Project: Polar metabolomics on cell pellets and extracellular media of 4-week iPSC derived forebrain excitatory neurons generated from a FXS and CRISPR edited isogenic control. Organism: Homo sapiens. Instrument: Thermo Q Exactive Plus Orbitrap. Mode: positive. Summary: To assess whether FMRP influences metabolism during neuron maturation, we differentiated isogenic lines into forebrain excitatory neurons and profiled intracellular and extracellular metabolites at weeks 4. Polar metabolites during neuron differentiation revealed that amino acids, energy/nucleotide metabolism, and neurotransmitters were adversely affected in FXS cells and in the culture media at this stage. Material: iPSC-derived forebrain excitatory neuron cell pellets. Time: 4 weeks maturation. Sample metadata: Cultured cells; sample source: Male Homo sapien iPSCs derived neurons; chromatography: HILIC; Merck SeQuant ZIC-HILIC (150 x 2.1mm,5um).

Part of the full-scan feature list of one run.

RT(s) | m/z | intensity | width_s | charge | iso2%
886 | 211.108 | 4.3e4 | 29 | - | -
886 | 112.040 | 4.0e4 | 13 | - | -
886 | 209.154 | 3.7e4 | 20 | - | -
886 | 113.104 | 3.2e4 | 7 | - | -
887 | 82.014 | 7.4e4 | 231 | - | -
887 | 107.086 | 4.7e4 | 42 | - | -
887 | 172.146 | 4.7e4 | 98 | - | -
887 | 198.128 | 4.7e4 | 63 | - | -
887 | 211.097 | 4.4e4 | 35 | - | -
887 | 183.113 | 3.9e4 | 13 | - | -
887 | 214.217 | 3.6e4 | 25 | - | -
887 | 285.200 | 3.2e4 | 28 | - | -
889 | 206.190 | 3.5e4 | 16 | - | -
890 | 258.243 | 3.7e4 | 7 | - | -
892 | 254.175 | 4.9e4 | 93 | - | -
892 | 225.196 | 3.7e4 | 31 | - | -
892 | 220.170 | 3.3e4 | 12 | - | -
892 | 215.103 | 3.0e4 | 17 | - | -
893 | 198.149 | 3.2e4 | 17 | - | -
893 | 105.111 | 3.1e4 | 17 | - | -
894 | 200.201 | 3.7e4 | 10 | - | -
894 | 201.123 | 2.9e4 | 12 | - | -
894 | 292.908 | 2.8e4 | 12 | - | -
896 | 89.108 | 6.5e5 | 61 | - | -
896 | 188.092 | 4.3e4 | 29 | - | -
896 | 115.051 | 4.3e4 | 23 | - | -
897 | 375.937 | 6.9e4 | 134 | - | -
897 | 238.180 | 4.6e4 | 90 | - | -
897 | 132.150 | 3.8e4 | 41 | - | -
897 | 227.201 | 3.7e4 | 29 | - | -
897 | 212.128 | 3.2e4 | 15 | - | -
899 | 181.031 | 7.0e4 | 154 | - | -
899 | 151.035 | 6.2e4 | 215 | - | -
899 | 88.073 | 5.6e4 | 64 | - | -
899 | 273.960 | 3.3e4 | 12 | - | -
899 | 190.144 | 3.0e4 | 13 | - | -
900 | 137.984 | 1.4e5 | 180 | - | -
900 | 74.095 | 8.1e4 | 16 | - | -
900 | 340.268 | 5.1e4 | 132 | - | -
900 | 183.102 | 4.4e4 | 31 | - | -
